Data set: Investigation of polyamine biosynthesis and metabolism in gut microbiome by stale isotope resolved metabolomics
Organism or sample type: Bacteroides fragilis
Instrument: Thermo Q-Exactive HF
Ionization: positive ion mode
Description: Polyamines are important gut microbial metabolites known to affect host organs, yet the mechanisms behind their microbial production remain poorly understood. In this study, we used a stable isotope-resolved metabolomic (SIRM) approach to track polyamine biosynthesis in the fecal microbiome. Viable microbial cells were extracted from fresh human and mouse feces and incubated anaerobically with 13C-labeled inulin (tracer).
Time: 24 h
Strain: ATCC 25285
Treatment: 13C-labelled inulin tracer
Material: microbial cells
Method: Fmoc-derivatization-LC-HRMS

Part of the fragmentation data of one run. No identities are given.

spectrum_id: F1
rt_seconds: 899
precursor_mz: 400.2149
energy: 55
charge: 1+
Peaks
62.930; 282 / 68.101; 130 / 74.048; 140 / 95.086; 187 / 102.092; 148 / 120.965; 340
120.978; 251 / 121.966; 999 / 134.993; 187 / 135.125; 162 / 144.982; 210 / 146.993; 221
165.004; 144 / 174.846; 135 / 178.983; 464 / 180.999; 153 / 192.998; 162 / 205.037; 432
276.141; 165 / 304.879; 247
$$$$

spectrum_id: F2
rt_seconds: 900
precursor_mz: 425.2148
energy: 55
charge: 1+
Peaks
57.071; 624 / 81.071; 753 / 95.086; 871 / 105.070; 525 / 107.086; 999 / 108.089; 440
109.101; 651 / 119.086; 637 / 133.102; 463 / 178.077; 586 / 179.086; 714 / 330.962; 555
398.151; 467
$$$$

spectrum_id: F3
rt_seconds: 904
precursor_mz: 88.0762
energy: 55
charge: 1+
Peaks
64.065; 6 / 70.066; 37 / 80.895; 6 / 88.076; 999
$$$$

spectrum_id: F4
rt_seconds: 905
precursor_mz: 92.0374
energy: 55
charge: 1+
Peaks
52.019; 999 / 60.915; 147 / 60.917; 157 / 65.039; 264 / 78.914; 113 / 80.917; 121
89.002; 205
$$$$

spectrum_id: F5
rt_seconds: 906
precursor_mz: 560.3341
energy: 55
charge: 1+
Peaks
57.071; 518 / 59.061; 576 / 60.045; 331 / 67.055; 532 / 69.071; 553 / 81.071; 735
93.070; 399 / 95.086; 600 / 101.071; 440 / 109.101; 393 / 128.167; 325 / 174.091; 312
178.078; 477 / 179.086; 999 / 350.109; 391 / 374.895; 303 / 400.302; 326 / 546.050; 341
$$$$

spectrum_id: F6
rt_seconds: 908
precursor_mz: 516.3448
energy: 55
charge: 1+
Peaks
57.071; 309 / 62.889; 302 / 67.956; 312 / 92.999; 331 / 95.086; 397 / 148.960; 309
171.160; 274 / 178.078; 742 / 179.086; 999 / 208.257; 310 / 425.154; 338
$$$$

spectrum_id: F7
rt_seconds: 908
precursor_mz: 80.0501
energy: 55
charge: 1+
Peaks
53.039; 68 / 54.035; 999 / 80.050; 941
$$$$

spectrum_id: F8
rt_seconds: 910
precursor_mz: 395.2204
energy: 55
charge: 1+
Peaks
106.065; 36 / 116.972; 153 / 116.985; 129 / 131.000; 104 / 134.097; 999 / 135.100; 75
140.001; 38 / 140.984; 39 / 143.000; 111 / 145.016; 39 / 157.016; 48 / 174.990; 217
189.006; 109 / 198.006; 36 / 304.878; 42 / 322.253; 92 / 323.259; 53
$$$$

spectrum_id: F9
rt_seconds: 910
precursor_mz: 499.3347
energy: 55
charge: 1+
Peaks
57.071; 380 / 74.006; 54 / 81.070; 47 / 91.055; 49 / 147.117; 50 / 152.969; 52
171.014; 53 / 171.044; 48 / 178.078; 197 / 179.086; 341 / 181.042; 91 / 240.163; 44
275.083; 999 / 276.087; 88 / 300.240; 49 / 304.859; 94 / 304.881; 171 / 331.146; 939
332.149; 101 / 387.208; 338 / 427.501; 48
$$$$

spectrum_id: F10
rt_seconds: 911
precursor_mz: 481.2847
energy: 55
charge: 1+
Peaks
57.071; 90 / 60.887; 77 / 71.086; 64 / 96.883; 64 / 143.049; 73 / 178.078; 533
179.086; 999 / 180.089; 178 / 329.178; 74 / 338.902; 67 / 388.824; 64 / 423.726; 59
$$$$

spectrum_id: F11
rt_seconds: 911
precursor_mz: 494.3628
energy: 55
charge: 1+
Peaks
55.055; 32 / 57.071; 31 / 69.071; 46 / 88.040; 39 / 178.078; 494 / 179.086; 999
180.089; 53 / 202.221; 66 / 254.284; 102
$$$$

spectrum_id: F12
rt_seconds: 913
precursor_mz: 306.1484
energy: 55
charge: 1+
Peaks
55.055; 150 / 74.040; 145 / 162.159; 138 / 178.078; 670 / 179.086; 999 / 211.978; 133
248.778; 155
$$$$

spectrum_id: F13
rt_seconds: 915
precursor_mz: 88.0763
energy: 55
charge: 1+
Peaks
70.066; 50 / 71.092; 5 / 88.076; 999
$$$$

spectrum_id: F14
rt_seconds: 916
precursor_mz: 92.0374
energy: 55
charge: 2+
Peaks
52.019; 806 / 59.931; 190 / 65.027; 256 / 65.660; 130 / 68.293; 144 / 68.321; 132
71.132; 132 / 71.139; 119 / 74.112; 144 / 77.298; 120 / 77.337; 132 / 80.724; 121
89.003; 307 / 106.178; 142 / 115.891; 127 / 117.960; 999 / 118.665; 154 / 118.968; 225
121.573; 125 / 126.458; 120 / 135.970; 217 / 158.986; 160
$$$$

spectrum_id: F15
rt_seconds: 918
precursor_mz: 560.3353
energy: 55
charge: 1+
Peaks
59.061; 619 / 60.056; 603 / 67.055; 251 / 72.063; 202 / 81.071; 331 / 92.030; 235
178.078; 574 / 179.086; 999 / 223.113; 217 / 279.861; 240 / 298.101; 260 / 304.879; 764
423.809; 242
$$$$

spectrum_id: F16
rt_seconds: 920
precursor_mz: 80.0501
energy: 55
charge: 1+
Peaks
53.003; 39 / 53.039; 51 / 54.035; 999 / 80.050; 997
$$$$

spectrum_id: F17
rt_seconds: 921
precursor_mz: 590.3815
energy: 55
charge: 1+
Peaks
56.903; 264 / 64.889; 294 / 65.030; 331 / 65.050; 297 / 123.136; 316 / 143.822; 264
178.078; 718 / 179.086; 999 / 206.916; 371 / 206.925; 378 / 258.000; 305 / 368.317; 381
380.180; 321 / 455.730; 329
$$$$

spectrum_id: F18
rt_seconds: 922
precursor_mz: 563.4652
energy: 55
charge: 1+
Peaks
57.071; 150 / 60.935; 147 / 68.041; 147 / 71.104; 137 / 107.050; 454 / 107.894; 129
141.917; 139 / 146.864; 147 / 178.078; 183 / 179.086; 518 / 203.085; 142 / 203.094; 999
217.117; 137 / 218.218; 133 / 304.873; 689 / 554.468; 164
$$$$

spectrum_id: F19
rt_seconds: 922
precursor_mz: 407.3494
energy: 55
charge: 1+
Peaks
68.097; 571 / 70.904; 510 / 136.827; 463 / 179.086; 933 / 304.863; 999 / 304.880; 519
355.019; 454
$$$$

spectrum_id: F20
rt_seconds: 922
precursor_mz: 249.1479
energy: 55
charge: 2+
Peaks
53.198; 186 / 56.437; 205 / 58.502; 190 / 63.165; 221 / 67.055; 619 / 68.207; 215
73.551; 209 / 77.895; 191 / 81.071; 575 / 83.086; 193 / 92.648; 253 / 95.086; 999
109.102; 311 / 114.856; 204 / 118.610; 202 / 127.958; 202 / 138.102; 249 / 139.400; 233
161.096; 199 / 194.457; 213 / 304.869; 212 / 378.107; 201
$$$$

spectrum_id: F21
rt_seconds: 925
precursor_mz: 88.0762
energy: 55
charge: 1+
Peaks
55.040; 5 / 55.932; 5 / 70.066; 32 / 74.076; 5 / 74.094; 7 / 88.076; 999
$$$$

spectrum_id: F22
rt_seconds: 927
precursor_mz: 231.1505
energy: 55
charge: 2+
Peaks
55.055; 258 / 57.071; 999 / 71.086; 326 / 72.938; 296 / 89.964; 801 / 90.948; 240
110.072; 164 / 113.964; 297 / 128.964; 364 / 131.975; 296 / 143.975; 195 / 145.990; 162
146.974; 234 / 159.970; 300 / 160.825; 161 / 172.006; 297 / 173.985; 331 / 174.128; 177
188.001; 187 / 202.127; 465 / 202.139; 518 / 304.872; 845
$$$$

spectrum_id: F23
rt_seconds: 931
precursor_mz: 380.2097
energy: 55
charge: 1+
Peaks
67.927; 149 / 69.071; 240 / 74.029; 143 / 80.095; 144 / 93.037; 223 / 131.000; 467
143.000; 385 / 153.021; 156 / 154.016; 160 / 174.990; 382 / 185.011; 206 / 185.040; 130
189.006; 534 / 191.820; 137 / 199.027; 140 / 203.039; 225 / 203.049; 999 / 304.880; 502
335.415; 175 / 352.772; 165
$$$$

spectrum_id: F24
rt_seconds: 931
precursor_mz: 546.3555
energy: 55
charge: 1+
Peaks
69.071; 40 / 86.097; 91 / 178.078; 457 / 179.086; 999
$$$$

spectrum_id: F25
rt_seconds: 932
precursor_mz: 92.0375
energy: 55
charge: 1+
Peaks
52.019; 999 / 59.931; 182 / 65.039; 198 / 89.002; 336
$$$$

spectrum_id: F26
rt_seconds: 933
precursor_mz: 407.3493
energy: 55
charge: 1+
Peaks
81.016; 163 / 135.917; 188 / 147.998; 199 / 199.789; 213 / 203.091; 999 / 304.882; 370
353.065; 207
$$$$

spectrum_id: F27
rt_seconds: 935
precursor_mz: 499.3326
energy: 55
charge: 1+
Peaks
57.071; 359 / 68.066; 32 / 70.905; 31 / 105.034; 33 / 115.055; 43 / 178.078; 41
179.086; 47 / 181.041; 72 / 199.052; 79 / 275.083; 999 / 276.087; 73 / 289.108; 31
328.237; 36 / 331.146; 871 / 332.150; 82 / 387.209; 199 / 443.270; 38
$$$$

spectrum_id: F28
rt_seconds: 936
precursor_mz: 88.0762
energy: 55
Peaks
53.915; 6 / 70.066; 49 / 74.081; 5 / 88.076; 999
$$$$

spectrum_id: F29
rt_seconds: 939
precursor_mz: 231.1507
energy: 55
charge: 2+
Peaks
57.071; 999 / 65.702; 200 / 71.086; 279 / 72.938; 444 / 89.964; 749 / 90.948; 392
95.061; 204 / 113.964; 417 / 128.963; 519 / 131.974; 522 / 136.087; 208 / 145.990; 271
149.082; 312 / 149.985; 247 / 159.969; 274 / 172.006; 273 / 173.985; 264 / 184.006; 192
188.093; 208 / 203.634; 280 / 203.645; 736 / 304.863; 259
$$$$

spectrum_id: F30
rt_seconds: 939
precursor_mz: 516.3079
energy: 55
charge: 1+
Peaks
71.027; 133 / 71.040; 156 / 118.855; 158 / 145.097; 147 / 178.077; 291 / 179.086; 308
202.844; 999 / 223.087; 249 / 290.681; 151 / 295.716; 144 / 304.858; 232 / 304.879; 572
466.166; 145 / 500.299; 137
$$$$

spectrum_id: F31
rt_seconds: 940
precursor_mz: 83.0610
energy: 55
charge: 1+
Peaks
56.050; 999 / 83.061; 656
$$$$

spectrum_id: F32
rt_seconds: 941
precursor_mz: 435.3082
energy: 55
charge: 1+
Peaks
57.071; 234 / 62.985; 295 / 70.908; 305 / 82.088; 269 / 139.887; 248 / 179.086; 578
304.874; 999 / 312.984; 249 / 317.139; 308
$$$$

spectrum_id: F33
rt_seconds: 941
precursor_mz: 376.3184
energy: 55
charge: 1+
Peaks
63.037; 982 / 71.053; 895 / 81.071; 999 / 168.904; 827 / 179.194; 805 / 180.195; 832
181.075; 961 / 340.385; 919
$$$$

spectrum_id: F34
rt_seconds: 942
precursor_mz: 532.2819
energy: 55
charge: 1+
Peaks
64.071; 32 / 71.001; 42 / 72.082; 50 / 119.086; 90 / 178.078; 341 / 179.086; 999
182.150; 31 / 184.131; 31 / 445.450; 40 / 446.954; 45 / 509.804; 39 / 527.367; 40
$$$$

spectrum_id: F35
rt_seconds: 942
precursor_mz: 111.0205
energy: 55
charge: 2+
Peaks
60.995; 70 / 63.340; 75 / 65.719; 57 / 68.050; 384 / 69.046; 356 / 70.066; 999
71.061; 90 / 83.061; 242 / 88.005; 192 / 93.045; 157 / 93.514; 54 / 94.066; 169
96.069; 112 / 97.010; 95 / 99.513; 81 / 109.215; 60 / 115.964; 188 / 133.975; 85
162.968; 54 / 163.408; 55 / 177.034; 59 / 218.062; 53
$$$$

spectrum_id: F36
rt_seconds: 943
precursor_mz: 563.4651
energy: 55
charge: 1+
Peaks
62.999; 331 / 64.054; 342 / 68.890; 297 / 71.063; 437 / 71.102; 329 / 81.071; 457
107.050; 999 / 153.054; 353 / 178.077; 436 / 179.086; 546 / 191.107; 374 / 203.944; 307
219.147; 331 / 304.879; 479 / 397.074; 337
$$$$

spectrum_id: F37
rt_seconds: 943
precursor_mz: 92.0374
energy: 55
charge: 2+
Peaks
52.019; 347 / 59.931; 106 / 65.460; 72 / 70.962; 57 / 70.968; 58 / 72.994; 57
73.839; 57 / 73.902; 59 / 82.853; 51 / 89.003; 261 / 96.539; 60 / 98.008; 183
100.510; 178 / 107.013; 64 / 117.960; 999 / 118.968; 383 / 119.957; 141 / 124.796; 55
135.970; 238 / 158.986; 123 / 163.210; 57 / 171.841; 57
$$$$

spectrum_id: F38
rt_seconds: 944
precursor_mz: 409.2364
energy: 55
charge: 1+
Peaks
57.936; 181 / 81.070; 195 / 89.898; 158 / 113.964; 190 / 116.972; 519 / 116.985; 308
117.133; 186 / 131.000; 317 / 134.995; 224 / 140.001; 170 / 140.985; 185 / 141.062; 159
143.000; 307 / 145.016; 253 / 157.016; 340 / 174.990; 999 / 178.078; 207 / 179.086; 242
189.006; 643 / 196.970; 191 / 221.227; 180 / 285.858; 155
$$$$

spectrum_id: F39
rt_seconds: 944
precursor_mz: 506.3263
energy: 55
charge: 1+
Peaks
62.978; 59 / 67.055; 78 / 70.903; 58 / 71.008; 61 / 114.084; 54 / 165.070; 112
169.089; 52 / 178.078; 486 / 179.086; 999 / 180.089; 87 / 226.159; 48 / 270.116; 68
304.866; 342 / 304.887; 82 / 356.918; 54 / 465.783; 58 / 485.796; 69
$$$$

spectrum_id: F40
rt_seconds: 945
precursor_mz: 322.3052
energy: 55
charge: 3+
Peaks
68.313; 363 / 68.327; 354 / 69.071; 556 / 73.890; 329 / 74.039; 367 / 79.055; 346
80.609; 438 / 81.071; 999 / 83.086; 981 / 87.472; 374 / 95.086; 778 / 97.102; 492
109.102; 648 / 119.796; 356 / 215.655; 328 / 327.224; 411 / 336.300; 637 / 336.803; 330
377.339; 577 / 476.733; 463 / 530.907; 355 / 660.838; 412
$$$$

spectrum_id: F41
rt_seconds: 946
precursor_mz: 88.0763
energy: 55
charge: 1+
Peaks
70.066; 42 / 71.075; 6 / 72.999; 5 / 88.076; 999
$$$$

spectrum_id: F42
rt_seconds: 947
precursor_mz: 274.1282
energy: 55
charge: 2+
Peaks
56.050; 117 / 57.071; 350 / 67.055; 177 / 69.071; 136 / 79.055; 215 / 81.071; 266
93.070; 332 / 95.086; 278 / 107.086; 199 / 109.102; 142 / 121.102; 300 / 135.117; 198
149.133; 134 / 178.078; 719 / 179.086; 999 / 180.089; 187 / 204.575; 242 / 241.016; 684
250.017; 158 / 252.032; 474 / 254.025; 165 / 304.866; 147
$$$$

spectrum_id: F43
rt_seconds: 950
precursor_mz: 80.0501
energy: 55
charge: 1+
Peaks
53.039; 55 / 54.035; 838 / 71.045; 26 / 80.050; 999
$$$$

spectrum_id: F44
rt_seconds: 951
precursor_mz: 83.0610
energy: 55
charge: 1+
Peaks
56.050; 999 / 83.061; 587
$$$$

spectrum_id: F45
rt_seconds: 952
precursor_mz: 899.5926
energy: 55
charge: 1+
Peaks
69.071; 38 / 81.071; 48 / 95.086; 42 / 178.078; 404 / 179.086; 999 / 180.089; 49
228.232; 160
$$$$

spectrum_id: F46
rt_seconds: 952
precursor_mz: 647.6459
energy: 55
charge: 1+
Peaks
55.055; 782 / 57.071; 999 / 60.940; 276 / 65.883; 313 / 67.055; 334 / 69.071; 642
71.086; 503 / 83.086; 653 / 93.070; 462 / 95.086; 329 / 97.102; 381 / 121.101; 373
165.070; 389 / 178.078; 644 / 179.086; 926 / 180.088; 310 / 286.143; 288 / 358.393; 367
$$$$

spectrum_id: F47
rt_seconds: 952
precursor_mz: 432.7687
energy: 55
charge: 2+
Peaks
68.405; 67 / 70.956; 63 / 74.069; 70 / 74.117; 73 / 81.071; 78 / 95.086; 128
96.753; 66 / 123.081; 65 / 140.816; 82 / 150.068; 87 / 151.076; 999 / 178.078; 685
179.086; 964 / 180.089; 189 / 191.107; 217 / 202.458; 237 / 202.470; 307 / 304.865; 210
311.337; 68 / 484.441; 69 / 501.454; 68 / 862.010; 66
$$$$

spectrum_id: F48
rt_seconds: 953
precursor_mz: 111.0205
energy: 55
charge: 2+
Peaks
60.673; 97 / 68.050; 509 / 69.045; 316 / 70.066; 999 / 70.983; 113 / 71.061; 101
74.068; 93 / 77.276; 91 / 77.289; 88 / 83.061; 162 / 85.106; 90 / 88.000; 91
88.005; 587 / 93.045; 108 / 94.066; 107 / 95.061; 129 / 96.069; 107 / 97.010; 379
115.964; 272 / 133.975; 156 / 200.993; 85 / 215.581; 89
$$$$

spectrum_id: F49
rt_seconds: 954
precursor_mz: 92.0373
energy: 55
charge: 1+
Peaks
52.019; 999 / 65.039; 617 / 65.909; 223 / 80.919; 209 / 81.116; 190 / 89.003; 399
$$$$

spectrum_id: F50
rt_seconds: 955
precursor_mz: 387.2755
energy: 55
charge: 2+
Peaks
57.071; 999 / 67.055; 412 / 71.086; 790 / 80.722; 215 / 81.071; 499 / 85.102; 290
95.086; 642 / 96.781; 216 / 146.974; 366 / 150.990; 273 / 164.985; 794 / 165.070; 885
166.985; 897 / 174.990; 250 / 181.065; 233 / 189.006; 238 / 203.327; 584 / 203.339; 483
205.150; 235 / 208.995; 340 / 304.874; 803 / 335.168; 261
$$$$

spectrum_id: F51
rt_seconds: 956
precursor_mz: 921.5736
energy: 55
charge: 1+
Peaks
76.932; 162 / 100.888; 154 / 170.202; 182 / 175.066; 148 / 178.078; 371 / 179.086; 785
208.801; 162 / 275.755; 158 / 303.121; 194 / 304.868; 999 / 464.752; 170 / 523.347; 171
680.484; 180 / 858.772; 185
$$$$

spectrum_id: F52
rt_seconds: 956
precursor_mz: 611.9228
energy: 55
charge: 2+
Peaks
156.032; 39 / 178.078; 544 / 179.086; 999 / 180.089; 128 / 300.162; 30 / 311.295; 35
$$$$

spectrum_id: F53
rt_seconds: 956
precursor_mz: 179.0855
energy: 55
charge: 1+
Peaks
177.070; 28 / 179.086; 999
$$$$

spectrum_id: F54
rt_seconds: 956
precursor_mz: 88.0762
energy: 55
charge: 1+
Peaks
70.066; 41 / 88.076; 999
$$$$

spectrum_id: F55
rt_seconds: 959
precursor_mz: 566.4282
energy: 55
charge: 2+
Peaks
81.071; 364 / 83.086; 186 / 85.102; 156 / 95.086; 622 / 97.102; 156 / 109.102; 259
123.117; 125 / 131.000; 154 / 146.974; 195 / 148.975; 150 / 164.985; 520 / 166.985; 481
174.990; 310 / 178.078; 380 / 179.086; 999 / 189.006; 281 / 208.996; 310 / 282.280; 501
310.311; 419 / 357.209; 233 / 375.220; 191 / 433.247; 120
$$$$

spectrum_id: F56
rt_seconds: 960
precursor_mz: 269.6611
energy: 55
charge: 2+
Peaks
55.055; 238 / 57.071; 261 / 60.045; 119 / 67.055; 251 / 69.071; 280 / 71.050; 128
71.086; 122 / 81.071; 365 / 83.086; 181 / 95.086; 433 / 96.090; 82 / 97.102; 139
109.102; 189 / 116.973; 75 / 149.946; 86 / 158.983; 90 / 166.985; 105 / 190.001; 114
210.222; 107 / 228.233; 999 / 229.236; 102 / 304.870; 375
$$$$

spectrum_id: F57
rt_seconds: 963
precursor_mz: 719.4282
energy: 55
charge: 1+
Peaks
62.975; 196 / 70.920; 200 / 70.924; 220 / 115.997; 165 / 139.962; 166 / 178.078; 589
179.086; 863 / 180.089; 237 / 217.260; 169 / 284.856; 182 / 304.867; 999 / 380.436; 187
671.999; 252 / 697.946; 218
$$$$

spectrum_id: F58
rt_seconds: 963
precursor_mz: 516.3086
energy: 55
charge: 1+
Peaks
81.071; 35 / 95.086; 30 / 178.078; 594 / 179.086; 999 / 180.089; 79
$$$$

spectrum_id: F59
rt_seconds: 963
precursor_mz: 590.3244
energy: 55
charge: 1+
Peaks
62.021; 117 / 73.971; 149 / 95.086; 183 / 178.078; 350 / 179.086; 999 / 288.083; 133
304.866; 303 / 304.883; 167 / 317.776; 135 / 321.390; 146 / 433.957; 145 / 485.399; 142
585.349; 141
$$$$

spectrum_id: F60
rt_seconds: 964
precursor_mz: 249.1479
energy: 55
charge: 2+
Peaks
55.055; 265 / 57.071; 80 / 60.921; 84 / 67.055; 606 / 68.530; 80 / 69.071; 147
71.368; 87 / 78.134; 77 / 81.071; 701 / 83.086; 111 / 93.070; 84 / 95.086; 999
97.102; 124 / 97.302; 78 / 109.102; 328 / 161.096; 149 / 164.985; 162 / 166.985; 113
203.020; 437 / 203.033; 104 / 282.873; 77 / 304.878; 299
$$$$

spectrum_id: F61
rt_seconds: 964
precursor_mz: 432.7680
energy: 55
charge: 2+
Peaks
60.052; 52 / 68.055; 56 / 70.919; 56 / 70.948; 62 / 73.905; 55 / 80.506; 51
117.979; 55 / 131.975; 52 / 150.068; 96 / 151.076; 277 / 165.070; 63 / 174.990; 65
175.006; 53 / 178.078; 538 / 179.086; 999 / 180.089; 189 / 189.006; 67 / 209.534; 50
440.959; 54 / 555.449; 52 / 572.024; 50 / 720.994; 50
$$$$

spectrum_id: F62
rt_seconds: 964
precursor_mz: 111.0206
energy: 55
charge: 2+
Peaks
68.050; 433 / 68.381; 116 / 68.449; 82 / 68.469; 83 / 69.046; 404 / 70.066; 999
71.307; 105 / 74.127; 103 / 74.525; 83 / 77.464; 90 / 77.548; 83 / 83.061; 182
84.081; 118 / 88.005; 375 / 93.045; 93 / 94.066; 116 / 97.010; 341 / 99.512; 93
107.038; 86 / 115.965; 287 / 207.936; 102 / 207.946; 145
$$$$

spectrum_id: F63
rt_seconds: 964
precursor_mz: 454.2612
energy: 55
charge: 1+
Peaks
70.959; 132 / 72.938; 94 / 81.070; 47 / 88.969; 121 / 90.948; 114 / 95.086; 48
105.980; 47 / 126.984; 49 / 146.974; 411 / 151.020; 67 / 164.985; 100 / 169.990; 84
178.078; 837 / 179.086; 999 / 180.089; 295 / 181.092; 61 / 251.073; 61 / 331.134; 67
335.167; 214 / 337.182; 68 / 353.179; 58 / 355.193; 63
$$$$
